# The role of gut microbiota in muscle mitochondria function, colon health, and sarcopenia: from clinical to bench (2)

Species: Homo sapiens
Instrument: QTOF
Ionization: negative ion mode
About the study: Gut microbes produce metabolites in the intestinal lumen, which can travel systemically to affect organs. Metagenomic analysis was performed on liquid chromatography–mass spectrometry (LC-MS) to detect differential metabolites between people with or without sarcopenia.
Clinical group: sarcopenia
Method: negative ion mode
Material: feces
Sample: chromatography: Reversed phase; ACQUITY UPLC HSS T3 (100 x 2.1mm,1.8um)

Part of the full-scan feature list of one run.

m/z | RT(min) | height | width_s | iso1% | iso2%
655.333 | 5.37 | 4.4e2 | 2 | - | -
395.243 | 5.37 | 4.3e2 | 17 | - | -
241.144 | 5.37 | 4.1e2 | 35 | - | -
243.160 | 5.37 | 3.8e2 | 19 | - | -
397.940 | 5.37 | 3.2e2 | 2 | - | -
492.295 | 5.38 | 1.2e3 | 14 | 35 | -
547.327 | 5.38 | 9.3e2 | 4 | 49 | -
583.302 | 5.38 | 8.3e2 | 3 | - | -
271.060 | 5.38 | 5.3e2 | 5 | - | -
585.304 | 5.38 | 3.5e2 | 3 | - | -
607.311 | 5.39 | 1.2e3 | 3 | 39 | 25
336.072 | 5.39 | 3.9e2 | 2 | - | -
517.256 | 5.39 | 3.9e2 | 3 | - | -
347.243 | 5.39 | 3.4e2 | 3 | - | -
983.989 | 5.39 | 3.3e2 | 18 | - | -
414.230 | 5.39 | 3.2e2 | 2 | - | -
517.316 | 5.40 | 1.1e3 | 4 | 31 | -
503.336 | 5.40 | 7.1e2 | 3 | - | -
501.262 | 5.40 | 7.0e2 | 4 | - | -
670.306 | 5.40 | 4.1e2 | 2 | - | -
193.816 | 5.40 | 3.9e2 | 10 | - | -
385.221 | 5.40 | 3.4e2 | 13 | - | -
113.989 | 5.40 | 3.3e2 | 6 | - | -
514.891 | 5.41 | 3.7e2 | 37 | - | -
432.239 | 5.42 | 4.4e2 | 2 | - | -
611.259 | 5.42 | 3.4e2 | 3 | - | -
640.249 | 5.42 | 3.1e2 | 3 | - | -
593.248 | 5.43 | 8.3e2 | 4 | - | -
658.258 | 5.43 | 5.2e2 | 2 | - | -
625.239 | 5.43 | 4.9e2 | 3 | - | -
631.240 | 5.43 | 4.1e2 | 2 | - | -
641.238 | 5.43 | 4.0e2 | 2 | - | -
443.257 | 5.44 | 9.5e2 | 3 | - | -
327.087 | 5.44 | 8.0e2 | 4 | - | -
567.297 | 5.44 | 5.7e2 | 4 | - | -
470.275 | 5.44 | 4.0e2 | 2 | - | -
198.907 | 5.45 | 4.1e2 | 7 | - | -
170.885 | 5.45 | 2.9e2 | 3 | - | -
515.267 | 5.45 | 1.1e3 | 4 | 38 | -
117.020 | 5.45 | 4.4e2 | 116 | - | -
